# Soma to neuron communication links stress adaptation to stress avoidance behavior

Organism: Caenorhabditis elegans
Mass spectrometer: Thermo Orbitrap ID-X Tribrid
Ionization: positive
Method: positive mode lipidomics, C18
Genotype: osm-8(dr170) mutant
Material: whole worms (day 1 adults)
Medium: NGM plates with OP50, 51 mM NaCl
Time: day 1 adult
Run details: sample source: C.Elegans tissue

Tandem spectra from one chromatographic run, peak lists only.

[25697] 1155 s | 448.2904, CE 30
139.0393 : 11
102.1272 : 9
88.1120 : 100
59.0603 : 12

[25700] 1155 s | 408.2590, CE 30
323.6574 : 88
112.0674 : 99
90.0505 : 97
81.0348 : 96
77.0314 : 95
65.0348 : 88
55.8981 : 100

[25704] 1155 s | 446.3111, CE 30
102.1274 : 25
88.1119 : 100
65.1533 : 12
58.9024 : 13

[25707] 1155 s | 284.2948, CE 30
284.2949 : 100
112.5782 : 16
97.2703 : 18
90.5161 : 18
60.1850 : 18

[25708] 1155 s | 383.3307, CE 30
383.3304 : 100
161.8134 : 12
88.1117 : 19
64.0625 : 11
52.0065 : 12

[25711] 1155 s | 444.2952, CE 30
368.0760 : 22
236.9616 : 21
102.1279 : 38
88.1119 : 100

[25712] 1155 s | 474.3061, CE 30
172.5475 : 18
106.3233 : 20
102.1279 : 29
88.1120 : 100
76.2385 : 18
64.5068 : 18
59.0602 : 28

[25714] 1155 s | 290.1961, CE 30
227.1264 : 54
205.9862 : 43
198.1450 : 40
169.0863 : 100
138.0060 : 46
134.0957 : 41

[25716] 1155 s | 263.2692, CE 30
228.6544 : 13
173.2476 : 15
138.2351 : 15
132.1381 : 100
119.3776 : 12

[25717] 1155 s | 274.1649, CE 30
193.1222 : 100
76.0569 : 89

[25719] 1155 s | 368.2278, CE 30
264.7109 : 89
137.0178 : 83
135.5042 : 100
60.9483 : 80

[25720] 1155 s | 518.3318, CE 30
323.7867 : 20
168.1355 : 22
88.1117 : 100
59.0606 : 25

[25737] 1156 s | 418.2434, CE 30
172.8333 : 35
102.1272 : 39
88.1122 : 100
86.8705 : 30
74.0965 : 46

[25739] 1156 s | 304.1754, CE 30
238.5729 : 74
237.4709 : 70
196.7450 : 76
175.1056 : 89
125.1708 : 78
81.9415 : 76
71.3117 : 86
69.8225 : 81
66.1548 : 80
60.0960 : 72
50.0115 : 100

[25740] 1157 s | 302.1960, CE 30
238.2864 : 76
145.0383 : 86
104.0775 : 76
95.9180 : 100
90.8871 : 93
90.0169 : 80

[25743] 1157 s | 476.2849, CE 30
102.1278 : 65
88.1119 : 100
74.0964 : 36
59.0605 : 42
53.8962 : 37

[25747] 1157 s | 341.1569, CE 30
341.1546 : 100
200.8403 : 67
180.0445 : 65
118.9777 : 83

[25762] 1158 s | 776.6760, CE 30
254.9527 : 81
200.5119 : 63
184.0727 : 100
116.5617 : 66
89.0596 : 88

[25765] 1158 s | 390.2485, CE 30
167.0348 : 11
149.0231 : 100
88.1120 : 18
71.0854 : 10

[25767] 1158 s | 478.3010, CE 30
88.1119 : 100

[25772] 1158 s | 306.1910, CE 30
162.8426 : 98
100.0668 : 86
97.1301 : 82
77.0917 : 100

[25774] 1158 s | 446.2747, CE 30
282.0111 : 19
137.3786 : 20
120.4729 : 17
115.6030 : 20
102.1279 : 28
88.1118 : 100
78.8634 : 19
57.6511 : 20
54.7969 : 16

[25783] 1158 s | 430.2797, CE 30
388.3410 : 15
129.0972 : 16
102.1278 : 32
88.1118 : 100

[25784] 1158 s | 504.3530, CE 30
132.9884 : 20
102.1273 : 32
88.1119 : 100
59.0603 : 26

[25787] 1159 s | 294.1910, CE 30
233.3903 : 86
215.3159 : 99
141.2964 : 100
122.2204 : 86
102.7513 : 99
81.9797 : 84

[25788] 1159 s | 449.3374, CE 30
331.1068 : 17
218.1756 : 17
88.1119 : 58
59.0602 : 100

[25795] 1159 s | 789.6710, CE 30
745.6855 : 26
239.6448 : 31
210.1080 : 27
184.0735 : 100
172.7191 : 25
167.4505 : 28
153.4427 : 27
127.6810 : 25

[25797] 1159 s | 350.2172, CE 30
242.6870 : 87
156.5956 : 100
122.7951 : 81
122.6213 : 97
95.1055 : 87
80.8983 : 82
64.1572 : 95
62.6514 : 88
59.4484 : 90

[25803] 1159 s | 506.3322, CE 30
419.2800 : 16
88.1118 : 100
78.9145 : 17
59.0603 : 17

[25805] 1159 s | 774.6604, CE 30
531.4470 : 100
273.9746 : 61
184.0725 : 69
135.1171 : 80

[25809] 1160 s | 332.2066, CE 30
289.6991 : 42
153.8773 : 44
131.0715 : 50
110.0442 : 46
88.1122 : 100

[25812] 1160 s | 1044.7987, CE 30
637.5134 : 100
432.2890 : 76
370.1357 : 72
318.9905 : 75

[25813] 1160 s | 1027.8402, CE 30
446.3828 : 98
151.7305 : 100
151.5314 : 97

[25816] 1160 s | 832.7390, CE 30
616.6015 : 36
548.0784 : 33
184.0737 : 63
132.8555 : 34
102.1273 : 100
95.9783 : 34

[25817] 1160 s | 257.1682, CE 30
257.1677 : 100
130.6324 : 15
112.2576 : 15
104.6933 : 14
55.7929 : 13

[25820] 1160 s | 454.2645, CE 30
203.0961 : 44
123.8915 : 49
92.9580 : 38
88.1124 : 100
68.0933 : 46

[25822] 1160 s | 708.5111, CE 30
697.7902 : 18
663.4534 : 40
607.3933 : 73
551.3264 : 100
495.2672 : 87
364.1762 : 20
231.2823 : 19
128.1156 : 19
125.0052 : 19

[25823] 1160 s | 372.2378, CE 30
273.9290 : 21
173.6779 : 21
112.5444 : 18
88.1117 : 100
83.8236 : 19
74.0962 : 30

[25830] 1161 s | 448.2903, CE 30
108.3604 : 9
92.1576 : 11
88.1118 : 100
71.6013 : 9
59.0603 : 12
52.8674 : 10

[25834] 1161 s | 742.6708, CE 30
635.2204 : 100
426.2654 : 91
424.0705 : 80
416.4027 : 100
266.0195 : 89
